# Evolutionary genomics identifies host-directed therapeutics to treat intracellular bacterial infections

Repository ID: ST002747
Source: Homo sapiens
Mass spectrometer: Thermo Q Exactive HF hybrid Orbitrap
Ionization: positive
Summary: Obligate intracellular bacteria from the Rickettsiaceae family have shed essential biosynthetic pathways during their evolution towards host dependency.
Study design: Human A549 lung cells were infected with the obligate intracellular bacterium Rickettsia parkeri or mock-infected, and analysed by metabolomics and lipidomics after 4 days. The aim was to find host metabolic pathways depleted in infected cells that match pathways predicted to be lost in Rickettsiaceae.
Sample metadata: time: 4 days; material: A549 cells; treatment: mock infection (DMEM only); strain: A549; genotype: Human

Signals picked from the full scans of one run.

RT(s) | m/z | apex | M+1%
183 | 74.0964 | 2.4e6 | -
183 | 100.0756 | 2.8e6 | -
183 | 83.0603 | 2.2e6 | 6
183 | 192.0688 | 4.7e5 | -
184 | 214.0772 | 5.7e5 | -
185 | 123.0552 | 2.0e6 | -
185 | 116.1069 | 3.8e5 | -
185 | 60.0445 | 1.1e6 | -
185 | 229.1547 | 2.7e5 | -
185 | 328.0409 | 2.6e5 | -
187 | 74.0964 | 2.5e6 | -
187 | 146.9802 | 2.0e6 | -
187 | 80.0494 | 1.5e6 | -
187 | 193.0642 | 2.9e5 | -
187 | 100.0756 | 2.6e6 | -
188 | 98.5120 | 6.1e5 | -
188 | 233.1118 | 3.3e5 | -
189 | 114.0913 | 1.1e6 | -
189 | 146.1174 | 8.4e5 | 11
189 | 251.1388 | 5.0e5 | -
189 | 74.0964 | 2.4e6 | -
189 | 123.0552 | 1.9e6 | -
189 | 219.1124 | 3.2e5 | -
190 | 77.0390 | 2.8e5 | -
190 | 214.0799 | 4.6e5 | -
191 | 61.0398 | 1.5e6 | -
191 | 110.0200 | 1.1e6 | -
192 | 100.0756 | 2.7e6 | -
193 | 61.0398 | 1.6e6 | -
194 | 214.0799 | 4.3e5 | -
195 | 61.0398 | 1.4e6 | -
195 | 156.1382 | 7.7e5 | 10
195 | 114.1277 | 4.4e5 | -
195 | 174.1488 | 4.2e5 | 14
196 | 80.0495 | 1.5e6 | -
197 | 132.1018 | 1.1e6 | -
197 | 74.0964 | 2.4e6 | -
197 | 146.9803 | 1.9e6 | -
197 | 77.0390 | 3.0e5 | -
199 | 61.0397 | 1.0e6 | -
